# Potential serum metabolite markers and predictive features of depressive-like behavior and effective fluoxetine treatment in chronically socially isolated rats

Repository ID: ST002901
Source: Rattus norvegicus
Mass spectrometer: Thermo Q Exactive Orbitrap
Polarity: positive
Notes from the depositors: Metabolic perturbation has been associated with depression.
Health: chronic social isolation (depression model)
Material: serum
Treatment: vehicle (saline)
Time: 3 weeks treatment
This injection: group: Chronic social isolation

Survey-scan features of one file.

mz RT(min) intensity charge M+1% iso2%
237.1226 1.51 1.2e5 - - -
349.1997 1.51 1.1e5 - - -
357.2049 1.51 9.1e4 - - -
256.1540 1.51 6.8e4 - - -
256.2989 1.51 4.7e4 - - -
201.1018 1.56 1.3e6 - - -
196.0964 1.56 9.6e5 - - -
146.0808 1.56 8.9e5 - - -
119.0602 1.56 8.8e5 - - -
172.0964 1.56 8.1e5 - - -
89.0707 1.56 7.9e5 - - -
130.0648 1.56 6.9e5 - - -
158.0808 1.56 6.0e5 - - -
101.0788 1.56 5.8e5 - - -
300.2008 1.56 4.4e5 - - -
152.0702 1.56 3.6e5 - - -
159.0913 1.56 3.4e5 - - -
194.0808 1.56 3.3e5 - - -
149.0707 1.56 3.2e5 - - -
160.0965 1.56 3.1e5 - - -
112.0755 1.56 2.8e5 - - -
164.0702 1.56 2.6e5 - - -
144.1016 1.56 2.4e5 - - -
141.1019 1.56 2.4e5 - - -
198.1120 1.56 2.4e5 - - -
367.2103 1.56 2.4e5 - - -
188.0913 1.56 2.3e5 - - -
125.0707 1.56 2.3e5 - - -
255.1118 1.56 1.9e5 - - -
212.1276 1.56 1.9e5 - - -
137.0707 1.56 1.7e5 - - -
130.0496 1.56 1.6e5 - - -
142.0860 1.56 1.6e5 - - -
155.0812 1.56 1.6e5 - - -
79.0412 1.56 1.5e5 - - -
80.0494 1.56 1.5e5 - - -
211.1071 1.56 1.4e5 - - -
140.0702 1.56 1.3e5 - - -
227.1384 1.56 1.2e5 - - -
125.0958 1.56 1.1e5 - - -
181.0967 1.56 1.1e5 - - -
132.0804 1.56 1.0e5 - - -
182.0807 1.56 7.9e4 - - -
124.0965 1.56 7.8e4 - - -
144.0652 1.56 6.9e4 - - -
143.0809 1.56 6.8e4 - - -
100.1118 1.56 4.0e4 - - -
162.0546 1.61 1.4e6 - - -
160.0754 1.61 1.3e6 - - -
132.0653 1.61 1.2e6 - - -
61.0397 1.61 9.2e5 - - -
388.2529 1.61 8.6e5 - - -
79.0211 1.61 5.7e5 - - -
225.1228 1.61 2.9e5 - - -
169.0968 1.61 2.8e5 - - -
141.0656 1.61 2.7e5 - - -
245.0913 1.61 1.9e5 - - -
213.1228 1.61 1.9e5 - - -
208.1328 1.61 1.8e5 - - -
301.1173 1.61 1.3e5 - - -
76.0392 1.61 1.2e5 - - -
391.2096 1.61 8.6e4 - - -
343.3387 1.61 7.2e4 - - -
358.2068 1.61 5.9e4 - - -
133.1049 1.61 5.8e4 - - -
384.3459 1.61 5.0e4 - - -
122.0840 1.61 4.2e4 - - -
67.0291 1.61 3.4e4 - - -
281.0581 1.67 1.2e6 - - -
104.0703 1.67 8.2e5 - - -
146.9800 1.67 6.8e5 - - -
151.0863 1.67 2.9e5 - - -
152.1066 1.67 2.8e5 - - -
161.0705 1.67 2.2e5 - - -
242.0847 1.67 2.2e5 - - -
128.0703 1.67 2.1e5 - - -
88.0755 1.67 1.8e5 - - -
370.3669 1.67 1.2e5 - - -
114.0659 1.67 1.2e5 - - -
241.0756 1.67 1.2e5 - - -
348.2158 1.67 9.6e4 - - -
155.1175 1.67 8.9e4 - - -
267.1713 1.67 7.6e4 - - -
116.1067 1.67 6.1e4 - - -
119.0893 1.67 4.5e4 - - -
313.1785 1.67 4.5e4 - - -
239.1382 1.72 7.9e5 - - -
316.2259 1.72 3.7e5 - - -
432.2790 1.72 3.5e5 - - -
246.1326 1.72 1.8e5 - - -
177.1018 1.72 1.6e5 - - -
236.0829 1.72 1.3e5 - - -
264.1141 1.72 9.1e4 - - -
202.1068 1.77 6.8e5 - - -
184.0963 1.77 4.3e5 - - -
114.0910 1.77 2.9e5 - - -
149.1070 1.77 2.9e5 - - -
117.0736 1.77 7.1e4 - - -
106.0523 1.77 6.0e4 - - -
108.0441 1.83 1.3e6 - - -
205.1330 1.83 8.4e5 - - -
61.0397 1.83 7.6e5 - - -
269.0944 1.83 3.5e5 - - -
408.1169 1.83 3.4e5 - - -
278.2103 1.83 1.5e5 - - -
207.1486 1.83 8.4e4 - - -
468.2246 1.88 1.1e6 - - -
245.1487 1.88 9.2e5 - - -
521.2150 1.88 4.4e5 - - -
476.3050 1.88 2.9e5 - - -
152.0613 1.88 1.2e5 - - -
77.0374 1.88 5.4e4 - - -
130.0648 1.94 1.6e6 - - -
475.3337 1.94 5.4e5 - - -
127.0499 1.94 4.5e5 - - -
199.1070 1.94 2.1e5 - - -
125.0099 1.94 1.9e5 - - -
102.0547 1.94 1.7e5 - - -
214.1069 1.94 9.7e4 - - -
103.9550 1.94 5.8e4 - - -
60.0445 1.99 7.1e5 - - -
284.3302 1.99 1.5e5 - - -
102.0911 1.99 1.3e5 - - -
116.0572 1.99 8.8e4 - - -
248.0829 2.05 1.1e6 1 18 23
61.0398 2.05 1.0e6 - - -
129.0695 2.05 9.5e5 1 13 -
221.1097 2.05 9.3e5 1 10 -
207.0467 2.05 9.2e5 - - -
342.3353 2.05 8.9e5 1 18 -
207.0486 2.05 7.0e5 - - -
86.0598 2.05 6.5e5 - - -
125.1070 2.05 5.9e5 - - -
166.0488 2.05 5.7e5 - - -
224.0652 2.05 5.2e5 - - -
366.3353 2.05 4.7e5 - - -
144.0930 2.05 4.3e5 - - -
166.0342 2.05 3.6e5 - - -
207.0444 2.05 3.3e5 - - -
370.3665 2.05 3.3e5 - - -
130.0774 2.05 2.8e5 - - -
209.0433 2.05 2.7e5 - - -
390.3352 2.05 2.2e5 - - -
143.1175 2.05 2.1e5 - - -
144.0565 2.05 1.8e5 - - -
118.1223 2.05 1.6e5 - - -
77.0376 2.05 1.5e5 - - -
171.0799 2.05 1.5e5 - - -
142.0648 2.05 1.4e5 - - -
89.0378 2.05 1.4e5 - - -
458.2103 2.05 1.2e5 - - -
83.0514 2.05 1.1e5 - - -
132.0553 2.05 9.3e4 - - -
154.0228 2.05 9.3e4 - - -
139.0304 2.05 9.0e4 - - -
328.3194 2.05 8.7e4 - - -
88.1118 2.05 8.3e4 - - -
63.0223 2.05 8.2e4 - - -
125.0073 2.05 8.1e4 - - -
75.0219 2.05 8.0e4 - - -
102.0452 2.05 7.8e4 - - -
156.0804 2.05 7.8e4 - - -
169.0357 2.05 7.4e4 - - -
450.1586 2.05 7.3e4 - - -
98.9993 2.05 7.2e4 - - -
110.0197 2.05 7.0e4 - - -
374.1367 2.10 1.5e6 - - -
151.0305 2.10 1.4e6 1 9 41
104.1067 2.10 1.2e6 - - -
153.0695 2.10 9.6e5 1 11 -
143.0852 2.10 5.5e5 - - -
164.0736 2.10 4.8e5 - - -
64.0158 2.10 4.0e5 - - -
225.0746 2.10 3.7e5 - - -
116.0615 2.10 3.6e5 - - -
226.0651 2.10 3.6e5 - - -
142.0229 2.10 2.8e5 - - -
221.1280 2.10 1.8e5 - - -
138.0095 2.10 1.6e5 - - -
226.0435 2.10 9.9e4 - - -
127.0072 2.10 9.2e4 - - -
256.0983 2.10 8.5e4 - - -
131.0809 2.10 7.0e4 - - -
128.0617 2.15 1.5e6 1 10 -
115.0538 2.15 1.0e6 - - -
141.0098 2.15 1.0e6 - - -
138.9942 2.15 9.5e5 1 10 38
140.0258 2.15 8.8e5 - - -
207.0669 2.15 7.9e5 - - -
154.0773 2.15 7.8e5 - - -
293.1041 2.15 4.7e5 - - -
168.0803 2.15 4.6e5 - - -
118.0648 2.15 3.6e5 - - -
224.1046 2.15 3.5e5 - - -
136.0615 2.15 3.2e5 - - -
178.0414 2.15 3.2e5 - - -
152.0257 2.15 3.0e5 - - -
207.0698 2.15 2.8e5 - - -
219.1735 2.15 2.8e5 - - -
125.0101 2.15 2.7e5 - - -
